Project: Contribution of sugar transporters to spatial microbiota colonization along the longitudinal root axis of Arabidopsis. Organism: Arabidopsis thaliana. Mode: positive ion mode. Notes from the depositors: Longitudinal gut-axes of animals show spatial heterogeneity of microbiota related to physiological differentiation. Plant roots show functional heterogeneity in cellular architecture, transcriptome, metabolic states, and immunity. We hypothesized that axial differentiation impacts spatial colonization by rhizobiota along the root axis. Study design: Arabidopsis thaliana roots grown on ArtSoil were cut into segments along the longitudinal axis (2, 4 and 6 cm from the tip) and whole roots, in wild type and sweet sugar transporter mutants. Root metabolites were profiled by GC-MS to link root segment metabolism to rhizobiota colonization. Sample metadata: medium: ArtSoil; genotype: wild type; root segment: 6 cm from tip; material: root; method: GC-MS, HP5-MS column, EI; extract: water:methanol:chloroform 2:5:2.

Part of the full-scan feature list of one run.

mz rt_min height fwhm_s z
264.050 6.06 3.3e3 1 -
115.007 6.06 3.1e3 1 -
175.011 6.06 2.7e3 1 -
194.018 6.06 2.4e3 1 -
145.051 6.06 3.1e3 1 -
70.021 6.06 3.1e3 1 -
72.041 6.06 2.0e4 2 -
131.072 6.06 1.5e4 2 -
60.027 6.06 1.2e4 2 -
64.014 6.06 1.2e4 1 -
63.008 6.06 1.1e4 2 -
187.096 6.06 1.0e4 1 1
118.053 6.06 8.2e3 2 -
104.017 6.06 5.1e3 1 -
100.025 6.06 4.2e3 2 -
88.021 6.06 4.1e3 1 -
81.000 6.06 2.7e3 2 -
88.060 6.07 6.3e3 2 -
66.523 6.10 6.7e3 1 -
67.020 6.10 4.8e3 1 -
105.022 6.10 3.3e3 2 -
88.038 6.10 1.3e4 1 1
150.059 6.10 1.0e4 2 -
61.013 6.10 1.0e4 3 -
193.096 6.10 9.2e3 1 1
129.041 6.10 8.8e3 1 -
175.067 6.10 8.5e3 1 1
101.044 6.10 8.4e3 1 -
115.008 6.10 6.9e3 1 -
151.050 6.10 5.6e3 2 -
103.007 6.10 5.6e3 2 -
203.063 6.10 5.3e3 1 -
87.029 6.10 3.7e3 1 -
70.024 6.10 3.4e3 3 -
71.033 6.10 2.6e3 2 -
74.974 6.10 2.4e3 1 -
91.057 6.10 2.3e3 1 -
129.076 6.12 9.5e3 1 -
173.105 6.12 6.0e3 2 1
143.057 6.12 4.1e3 2 -
108.029 6.13 6.9e3 1 -
118.054 6.13 5.2e3 1 -
77.103 6.13 4.0e3 24 -
242.091 6.13 3.2e3 1 -
168.070 6.13 9.3e3 1 -
128.092 6.13 2.9e3 2 -
153.053 6.14 1.2e4 2 1
285.070 6.15 2.5e3 1 -
221.091 6.17 5.8e3 1 -
131.051 6.19 1.4e4 1 -
129.041 6.20 6.7e3 1 -
118.049 6.20 3.8e3 2 -
132.060 6.20 3.0e3 2 -
81.072 6.20 4.2e3 2 -
73.126 6.20 3.9e3 6 1
105.036 6.24 3.3e3 1 -
103.060 6.26 2.5e3 3 -
66.524 6.26 2.3e3 2 -
177.082 6.26 1.6e4 1 1
66.023 6.26 1.6e4 1 -
205.078 6.26 9.6e3 1 -
133.050 6.26 8.8e3 1 -
161.087 6.26 7.3e3 1 1
150.057 6.26 4.2e3 1 -
237.054 6.27 3.7e3 1 1
281.113 6.27 3.6e3 1 1
207.040 6.27 1.4e4 1 -
193.017 6.27 3.6e3 1 -
209.029 6.27 3.1e3 2 -
208.040 6.27 2.6e3 1 -
129.076 6.33 2.7e3 2 -
156.089 6.38 3.1e3 1 1
146.075 6.38 2.9e3 1 -
154.037 6.39 9.4e3 1 1
71.063 6.40 1.0e4 2 -
110.025 6.40 9.3e3 2 -
128.086 6.40 6.6e3 2 -
217.079 6.41 9.2e3 1 -
100.090 6.41 2.6e3 2 -
170.030 6.41 6.3e3 1 -
120.030 6.41 2.7e3 2 -
133.042 6.41 2.5e3 2 -
117.076 6.45 8.7e3 1 -
155.092 6.45 7.7e3 1 1
144.101 6.45 4.2e3 1 -
81.072 6.45 3.3e3 1 -
173.105 6.46 1.2e4 1 1
115.061 6.46 5.3e3 1 -
69.978 6.46 2.5e3 2 -
71.992 6.46 2.4e3 2 -
79.125 6.46 4.4e3 2 -
83.088 6.50 2.6e3 2 -
201.138 6.50 4.6e3 1 1
95.089 6.50 3.6e3 2 -
113.100 6.51 6.9e3 2 1
71.087 6.52 5.0e3 1 -
136.055 6.54 6.5e3 1 -
92.064 6.54 2.9e3 2 -
151.046 6.56 1.3e4 1 -
187.157 6.56 7.3e3 1 -
103.060 6.56 5.0e3 2 -
152.002 6.56 3.3e3 1 -
274.063 6.56 3.2e3 2 -
152.043 6.56 2.5e3 1 -
73.126 6.57 4.0e3 3 -
103.017 6.57 2.5e3 1 -
79.124 6.57 4.6e3 126 -
190.113 6.57 3.0e3 2 -
67.056 6.57 2.4e3 2 -
70.079 6.58 3.1e3 2 -
71.087 6.58 2.8e3 1 -
150.059 6.58 2.3e3 3 -
204.094 6.59 1.5e4 1 1
147.179 6.65 4.0e3 3 -
75.107 6.69 5.0e3 7 -
147.179 6.71 3.8e3 1 -
102.077 6.75 1.7e4 1 -
155.021 6.75 9.9e3 1 1
240.040 6.75 7.7e3 1 -
225.067 6.75 6.0e3 1 1
278.115 6.75 4.8e3 1 1
332.089 6.75 4.7e3 2 1
105.022 6.75 3.8e3 1 -
93.071 6.75 2.4e3 1 -
204.096 6.75 2.4e3 2 -
103.071 6.75 2.3e3 1 -
97.093 6.75 1.3e4 2 1
154.128 6.75 1.3e4 1 1
83.088 6.75 1.2e4 1 1
139.140 6.75 1.1e4 2 1
82.069 6.75 9.9e3 2 -
124.116 6.75 9.1e3 1 -
169.152 6.75 6.9e3 2 1
67.056 6.75 4.8e3 2 -
81.071 6.75 4.6e3 1 -
126.096 6.75 4.6e3 1 -
87.070 6.75 3.8e3 2 -
221.092 6.75 3.8e3 1 -
88.022 6.75 3.5e3 1 -
94.069 6.75 3.4e3 2 -
96.087 6.75 3.4e3 2 -
122.100 6.75 3.4e3 1 -
111.108 6.75 3.2e3 2 -
95.083 6.75 2.9e3 2 -
141.120 6.75 2.8e3 1 1
69.070 6.76 4.5e3 2 -
325.125 6.80 9.1e3 1 1
265.030 6.80 5.9e3 1 -
207.039 6.80 5.7e3 2 1
248.998 6.80 3.7e3 1 -
228.073 6.82 3.9e3 2 -
97.092 6.82 1.3e4 2 1
154.128 6.82 1.2e4 1 1
83.088 6.82 1.1e4 2 1
139.140 6.82 1.1e4 1 1
124.116 6.82 9.3e3 1 1
82.068 6.82 8.4e3 1 -
81.071 6.82 5.0e3 2 -
67.056 6.82 4.7e3 2 -
94.068 6.82 3.4e3 2 -
87.070 6.82 3.2e3 1 -
141.118 6.82 2.9e3 1 1
122.101 6.82 2.8e3 1 -
138.131 6.82 2.8e3 1 -
169.152 6.82 6.7e3 1 1
126.095 6.82 3.6e3 2 -
95.085 6.82 3.1e3 1 -
96.087 6.82 3.1e3 2 -
111.107 6.82 3.0e3 1 -
100.041 6.84 3.9e3 2 -
131.086 6.86 4.0e3 1 -
156.053 6.88 2.9e3 1 -
133.020 6.89 5.3e3 1 -
190.090 6.89 5.0e3 1 -
133.050 6.89 3.6e3 1 -
150.058 6.89 2.5e3 3 -
175.067 6.89 4.3e3 1 -
173.068 6.90 2.3e3 1 -
145.072 6.90 3.4e3 2 -
125.046 6.92 8.0e3 1 -
169.038 6.92 4.8e3 1 -
221.092 6.92 3.1e3 2 -
225.067 6.93 4.9e3 1 -
205.062 6.93 2.6e3 1 1
110.025 6.93 7.0e3 2 1
147.179 6.95 3.9e3 4 -
152.058 6.96 1.1e4 2 1
167.082 6.96 2.9e3 2 -
137.038 7.01 2.9e3 1 -
103.006 7.01 2.0e4 1 -
88.031 7.01 1.9e4 1 -
70.023 7.01 1.6e4 1 -
188.062 7.01 1.5e4 1 -
118.033 7.01 1.5e4 1 -
104.053 7.01 1.4e4 1 -
164.083 7.01 1.3e4 1 -
175.055 7.01 1.2e4 2 -
71.033 7.01 1.1e4 1 -
116.021 7.01 1.0e4 1 -
113.027 7.01 8.7e3 1 -
158.015 7.01 8.4e3 1 -
136.049 7.01 7.6e3 2 -
143.998 7.01 6.9e3 1 1
120.038 7.01 6.8e3 1 -
86.976 7.01 5.9e3 1 -
99.019 7.01 5.6e3 1 -
165.069 7.01 4.2e3 1 -
87.007 7.01 4.2e3 1 -
129.982 7.01 3.9e3 1 -
147.418 7.01 3.9e3 1 -
104.006 7.01 3.8e3 1 -
66.523 7.01 3.7e3 2 -
147.446 7.01 3.5e3 1 -
114.028 7.01 3.0e3 2 -
79.510 7.01 2.7e3 2 -
67.019 7.01 2.6e3 1 -
129.056 7.01 2.5e3 2 -
62.013 7.01 2.4e3 2 -
105.026 7.01 1.3e4 1 -
176.046 7.01 5.7e3 2 -
121.030 7.01 5.4e3 2 -
144.071 7.01 3.4e3 1 -
113.950 7.01 3.2e3 1 -
189.074 7.01 3.1e3 2 -
236.249 7.02 3.2e3 2 -
177.081 7.03 3.5e3 1 -
281.060 7.03 3.2e3 3 -
219.094 7.03 3.0e3 1 -
339.050 7.03 9.8e3 1 1
153.997 7.03 5.0e3 1 -
222.944 7.03 3.3e3 1 -
325.029 7.03 3.0e3 1 -
250.979 7.04 1.1e4 1 1
248.996 7.04 7.7e3 1 1
323.018 7.04 6.9e3 2 -
191.007 7.04 5.4e3 2 -
192.994 7.04 4.3e3 2 -
359.078 7.04 3.6e3 1 -
285.020 7.04 3.0e3 1 -
324.020 7.04 2.7e3 1 -
265.027 7.04 2.6e3 2 1
155.057 7.04 9.8e3 1 -
81.036 7.04 2.7e3 1 -
207.039 7.05 7.9e3 2 -
113.086 7.05 5.1e3 2 1
142.073 7.05 1.1e4 2 1
133.051 7.07 3.0e3 1 -
262.155 7.08 3.7e3 1 -
71.051 7.09 9.5e3 1 -
101.045 7.09 4.8e3 2 -
129.075 7.09 3.1e3 1 -
111.071 7.09 3.0e3 2 1
137.064 7.14 3.2e3 1 -
91.057 7.15 2.6e3 2 -
86.099 7.15 1.6e4 2 1
135.063 7.15 2.8e3 1 -
152.058 7.16 4.8e3 2 -
355.082 7.17 1.7e4 1 1
267.008 7.17 1.6e4 1 1
85.042 7.18 3.6e3 6 -
117.075 7.22 4.6e3 1 -
191.099 7.22 4.1e3 1 -
116.069 7.23 2.9e3 1 -
157.073 7.24 7.3e3 1 1
201.137 7.25 3.3e3 1 -
131.045 7.27 7.3e3 2 -
129.041 7.27 3.5e3 2 -
187.121 7.27 1.3e4 1 1
117.041 7.27 1.1e4 1 -
356.083 7.30 4.4e3 1 -
269.006 7.30 2.3e3 2 -
267.008 7.30 1.1e4 1 -
355.082 7.30 1.1e4 1 -
268.008 7.30 3.1e3 2 -
357.081 7.30 2.7e3 1 -
165.066 7.35 1.7e4 1 1
106.068 7.35 5.7e3 1 -
195.114 7.35 4.8e3 1 1
178.074 7.35 2.8e3 1 -
82.533 7.35 2.5e3 1 -
89.044 7.39 2.9e3 2 -
70.068 7.40 4.3e3 2 -
150.060 7.40 3.6e3 2 -
373.132 7.40 2.3e3 2 -
86.099 7.40 1.1e4 2 1
284.059 7.40 1.1e4 1 -
131.040 7.40 1.0e4 15 -
251.004 7.40 7.7e3 1 1
191.008 7.40 7.7e3 2 -
205.025 7.40 4.1e3 1 1
285.057 7.40 3.8e3 1 -
117.023 7.40 3.5e3 2 -
353.101 7.40 3.0e3 2 -
299.075 7.40 2.8e3 1 -
193.004 7.40 2.4e3 1 1
205.027 7.40 3.4e3 2 -
187.157 7.40 2.8e3 1 -
69.071 7.41 4.9e3 3 -
97.104 7.42 6.9e3 1 1
67.056 7.42 6.3e3 1 -
109.104 7.42 5.4e3 2 1
355.083 7.42 3.8e3 1 -
68.064 7.42 3.5e3 2 -
82.079 7.42 3.0e3 2 -
124.128 7.42 2.8e3 2 1
95.088 7.42 2.7e3 1 -
133.049 7.44 1.5e4 1 -
211.036 7.44 1.3e4 1 1
256.080 7.44 1.0e4 1 1
195.012 7.44 9.0e3 1 1
134.998 7.44 8.6e3 1 -
98.011 7.44 6.5e3 1 -
89.044 7.44 4.2e3 1 -
135.043 7.44 3.2e3 1 -
115.007 7.44 2.7e3 2 -
151.070 7.47 2.4e3 1 -
117.075 7.48 3.6e3 2 -
355.081 7.52 3.5e3 2 -
267.007 7.52 3.5e3 1 -
184.046 7.52 1.8e4 2 1
134.047 7.52 1.8e4 2 -
110.024 7.52 7.2e3 2 1
241.064 7.52 2.9e3 1 -
187.096 7.52 2.7e3 2 -
131.046 7.55 7.6e3 1 -
70.025 7.55 3.4e3 2 -
71.023 7.55 3.4e3 2 -
85.027 7.55 2.5e3 2 -
163.082 7.55 2.3e3 1 -
146.086 7.55 2.0e4 1 -
60.033 7.55 2.0e4 1 -
119.079 7.55 1.8e4 1 -
104.057 7.55 1.8e4 1 -
99.040 7.55 1.5e4 1 -
171.083 7.55 1.1e4 1 -
162.082 7.55 1.1e4 2 -
72.040 7.55 1.0e4 2 -
61.023 7.55 9.6e3 1 -
102.072 7.55 9.1e3 1 -
116.050 7.55 8.8e3 1 -
100.010 7.55 8.1e3 1 -
101.059 7.55 5.5e3 1 -
105.066 7.55 4.5e3 1 -
189.094 7.55 4.4e3 2 -
147.179 7.55 3.8e3 10 -
135.083 7.55 3.6e3 1 -
100.057 7.55 3.5e3 1 -
113.029 7.55 3.5e3 1 -
117.052 7.55 3.0e3 1 -
176.098 7.55 2.9e3 2 -
267.009 7.55 2.9e3 1 -
120.078 7.55 2.8e3 1 -
204.115 7.55 2.8e3 1 -
107.053 7.55 2.7e3 1 -
172.090 7.55 2.6e3 1 -
190.110 7.55 2.3e3 1 -
119.040 7.55 3.1e3 2 -
134.190 7.55 2.3e3 2 -
253.053 7.56 4.0e3 2 -
211.008 7.57 1.5e4 1 1
237.024 7.57 2.3e3 1 -
216.094 7.60 5.8e3 1 -
188.098 7.60 6.5e3 1 1
172.067 7.60 5.1e3 1 -
117.076 7.60 4.1e3 1 -
131.085 7.60 2.9e3 1 -
71.088 7.61 1.0e4 1 1
85.103 7.61 4.8e3 2 1
70.079 7.61 2.8e3 1 -
281.060 7.62 2.3e3 3 -
71.087 7.67 2.6e3 2 -
147.179 7.72 4.0e3 13 -
71.088 7.77 3.2e3 2 -
117.076 7.78 8.2e3 3 -
91.039 7.80 1.8e4 1 -
107.021 7.80 1.5e4 2 -
195.044 7.80 1.4e4 2 1
108.029 7.80 1.4e4 1 -
127.027 7.80 1.3e4 2 -
143.019 7.80 9.9e3 1 -
131.076 7.80 8.5e3 2 -
70.023 7.80 7.2e3 2 -
64.014 7.80 7.0e3 2 -
126.020 7.80 6.7e3 2 -
81.000 7.80 6.1e3 1 -
100.025 7.80 5.9e3 2 -
232.050 7.80 5.5e3 1 1
120.036 7.80 4.3e3 2 -
227.065 7.80 4.2e3 1 -
119.051 7.80 3.9e3 1 -
88.057 7.80 3.7e3 1 -
86.038 7.80 3.6e3 2 -
158.068 7.80 3.3e3 1 -
105.029 7.80 2.3e3 1 -
76.027 7.80 1.7e4 2 -
88.022 7.80 1.0e4 1 -
61.014 7.80 1.0e4 1 -
198.035 7.80 6.3e3 1 -
200.079 7.80 6.2e3 2 -
109.019 7.80 5.4e3 1 -
